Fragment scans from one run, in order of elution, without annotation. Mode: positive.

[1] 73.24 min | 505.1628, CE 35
253.085/100

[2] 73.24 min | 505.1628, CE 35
249.140/6, 253.123/80
254.164/100, 313.150/4
340.038/5, 413.399/6
439.489/3, 487.366/16
488.524/8, 489.596/9

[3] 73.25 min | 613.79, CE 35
315.003/17, 360.201/27
361.115/100, 393.263/14
487.138/63, 511.345/20
567.284/40, 568.251/28
595.079/59, 595.961/76

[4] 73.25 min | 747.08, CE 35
447.211/23, 494.384/28
495.247/22, 556.131/24
558.084/20, 620.731/94
687.630/17, 722.671/24
728.368/100, 729.163/27

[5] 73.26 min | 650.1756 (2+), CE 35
399.018/2, 524.915/100
525.787/3

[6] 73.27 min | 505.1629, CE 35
251.307/5, 253.184/100
254.076/98, 267.030/7
313.012/6, 370.759/10
390.391/8, 442.842/5
488.272/36, 489.090/7

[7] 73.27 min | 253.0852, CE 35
129.047/16, 129.996/12
150.968/100, 152.007/91
153.024/31, 183.136/6
198.086/18, 226.217/14
239.127/38, 240.141/11

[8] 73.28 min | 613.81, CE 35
253.208/27, 315.038/13
342.209/13, 360.999/100
362.211/34, 539.538/10
567.301/39, 568.197/22
595.031/78, 595.957/51

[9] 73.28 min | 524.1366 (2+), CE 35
398.366/100, 399.361/6

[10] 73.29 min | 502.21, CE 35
221.202/21, 355.262/51
363.134/49, 387.340/27
397.342/62, 441.439/23
475.138/29, 483.360/51
484.441/100, 492.728/37

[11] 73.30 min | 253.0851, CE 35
129.947/9, 151.028/88
152.001/100, 153.110/16
170.108/7, 180.122/7
186.094/10, 198.156/10
226.106/28, 239.212/43

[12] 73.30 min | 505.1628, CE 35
253.097/100, 254.132/86
255.062/32, 353.339/44
361.156/37, 433.136/79
450.987/31, 456.912/36
474.890/46, 489.389/74

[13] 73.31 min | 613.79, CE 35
315.080/41, 332.725/14
344.051/49, 361.004/100
362.170/23, 487.028/39
499.346/16, 568.100/40
595.060/45, 596.246/26

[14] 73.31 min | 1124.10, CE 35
669.735/100

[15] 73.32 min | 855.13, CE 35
252.955/7, 552.078/4
562.794/3, 603.018/100
621.549/29, 659.573/13
662.613/5, 728.142/9
744.871/3, 792.513/4

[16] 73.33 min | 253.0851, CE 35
129.984/10, 150.998/86
152.042/100, 152.979/22
186.050/10, 195.185/7
198.064/7, 225.987/18
239.083/37, 240.130/8

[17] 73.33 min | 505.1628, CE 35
253.176/100, 254.238/74
255.179/83, 284.985/53
445.382/36, 458.216/19
466.244/43, 471.138/34
488.840/48, 489.453/58

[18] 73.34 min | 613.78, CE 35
266.139/14, 316.228/22
361.039/100, 362.014/24
470.292/13, 487.742/16
497.728/30, 567.193/54
595.010/84, 596.029/24

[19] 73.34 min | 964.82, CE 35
441.515/23, 749.312/39
762.504/45, 865.844/30
872.654/18, 900.530/37
919.104/100, 928.623/30
938.062/28, 945.884/39

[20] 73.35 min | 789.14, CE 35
210.137/77, 352.771/61
544.516/23, 629.485/89
651.606/79, 663.198/21
665.172/76, 711.327/100
726.659/48, 771.868/22

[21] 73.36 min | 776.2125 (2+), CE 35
481.804/30, 506.881/30
523.370/12, 524.060/67
525.203/95, 561.402/27
758.804/28, 1531.021/11
1544.178/100

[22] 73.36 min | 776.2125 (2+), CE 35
217.384/8, 497.316/10
511.375/56, 649.744/32
705.351/100, 734.914/12
1048.748/60, 1480.883/24

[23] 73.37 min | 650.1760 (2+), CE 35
524.090/100

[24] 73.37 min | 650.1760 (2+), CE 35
524.082/100, 524.741/12

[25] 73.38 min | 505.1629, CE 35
252.968/100, 254.118/63
254.757/15, 325.040/13
396.219/18, 414.093/39
415.275/14, 422.454/30
433.998/13, 489.534/36

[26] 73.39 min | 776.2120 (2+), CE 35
253.306/46, 507.077/45
524.246/100, 525.184/63
535.319/35, 732.542/22
758.646/21, 759.470/80
1484.498/28, 1532.417/14

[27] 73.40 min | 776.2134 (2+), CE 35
519.192/41, 523.572/100
594.653/48, 648.277/50
701.936/76, 715.307/49
729.245/49, 757.280/48
767.551/38, 1151.728/46

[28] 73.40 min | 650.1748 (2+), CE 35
398.187/2, 524.158/100
524.783/28

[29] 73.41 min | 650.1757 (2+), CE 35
398.178/4, 524.084/100

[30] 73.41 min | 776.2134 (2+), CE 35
381.152/23, 397.153/46
431.335/23, 488.616/60
490.329/25, 525.145/58
625.102/27, 740.901/39
758.918/100, 881.405/32

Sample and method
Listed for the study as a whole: food metagenome, blank sample
Instrument: LTQ-FT (Thermo Fisher Scientific)
Sample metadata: organism: food metagenome; food: Lactic acid bacteria beverages
Data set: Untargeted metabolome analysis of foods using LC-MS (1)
